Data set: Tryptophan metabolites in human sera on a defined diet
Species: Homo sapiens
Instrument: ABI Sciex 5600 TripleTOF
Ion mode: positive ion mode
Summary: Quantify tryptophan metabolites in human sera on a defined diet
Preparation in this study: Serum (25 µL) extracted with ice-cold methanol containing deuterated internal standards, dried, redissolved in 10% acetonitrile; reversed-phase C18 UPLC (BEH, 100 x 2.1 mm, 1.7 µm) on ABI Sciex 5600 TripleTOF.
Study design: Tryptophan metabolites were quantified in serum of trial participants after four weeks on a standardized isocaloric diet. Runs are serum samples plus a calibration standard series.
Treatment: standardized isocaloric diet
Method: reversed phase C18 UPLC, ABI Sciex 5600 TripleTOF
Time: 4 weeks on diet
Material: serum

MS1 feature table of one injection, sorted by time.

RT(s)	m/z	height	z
656	353.356	8.6e1	-
658	415.281	8.2e2	-
658	329.233	4.7e2	-
658	264.222	3.2e2	-
658	413.316	3.0e2	-
658	373.262	2.9e2	-
658	323.222	1.9e2	-
658	227.156	1.8e2	-
658	237.136	1.2e2	-
658	130.098	8.0e1	-
658	126.067	5.9e1	-
660	215.150	7.7e2	-
660	126.974	4.1e2	-
660	386.336	3.1e2	-
660	116.985	1.7e2	-
660	171.096	1.6e2	-
660	101.972	1.5e2	-
660	138.991	1.4e2	-
660	98.992	8.8e1	-
660	309.241	8.2e1	-
660	157.982	8.1e1	-
660	200.094	7.5e1	-
662	199.154	6.2e2	-
662	153.142	2.7e2	-
662	268.136	1.0e2	-
665	210.209	7.4e2	-
665	354.228	6.7e2	-
665	373.317	5.8e2	-
665	172.150	4.8e2	-
665	155.121	4.5e2	-
665	145.944	4.1e2	-
665	355.305	3.9e2	-
665	332.320	3.9e2	-
665	221.141	3.8e2	-
665	170.134	3.6e2	-
665	239.116	3.5e2	-
665	186.169	3.1e2	-
665	188.147	3.0e2	-
665	84.966	2.6e2	-
665	210.133	2.5e2	-
665	169.140	2.4e2	-
665	367.249	2.1e2	-
665	140.082	2.0e2	-
665	387.249	1.7e2	-
665	234.116	1.5e2	-
665	263.197	1.5e2	-
665	56.968	1.2e2	-
665	156.981	1.2e2	-
665	103.964	1.1e2	-
665	137.072	9.9e1	-
665	167.933	8.6e1	-
665	155.018	6.0e1	-
667	98.969	4.7e2	-
667	344.282	2.7e2	-
667	347.294	2.1e2	-
667	114.982	1.9e2	-
667	241.132	1.5e2	-
667	145.968	1.3e2	-
667	213.132	1.1e2	-
667	110.069	1.1e2	-
667	195.121	9.4e1	-
667	94.072	9.2e1	-
667	208.156	8.8e1	-
667	167.089	8.8e1	-
667	147.129	7.9e1	-
669	130.978	8.5e2	-
669	117.945	5.3e2	-
669	89.947	3.7e2	-
669	236.964	3.6e2	-
669	185.136	3.2e2	-
669	353.288	2.9e2	-
669	239.263	2.8e2	-
669	382.269	2.7e2	-
669	113.973	2.4e2	-
669	426.306	2.0e2	-
669	220.203	1.8e2	-
669	254.201	1.8e2	-
669	99.977	1.7e2	-
669	141.106	1.2e2	-
669	234.006	1.0e2	-
669	85.947	7.6e1	-
669	123.128	6.9e1	-
672	345.265	5.2e2	1
672	217.129	3.9e2	-
672	97.968	2.7e2	-
672	69.998	2.6e2	-
672	441.299	2.1e2	-
672	329.234	1.7e2	-
672	159.979	1.5e2	-
672	271.183	1.4e2	-
672	372.147	1.1e2	-
672	61.011	1.0e2	-
672	267.151	1.0e2	-
672	328.285	9.8e1	-
672	301.110	8.1e1	-
674	100.965	3.2e2	-
674	173.096	2.9e2	-
674	125.997	7.8e1	-
676	242.310	6.5e2	-
676	235.158	6.2e2	-
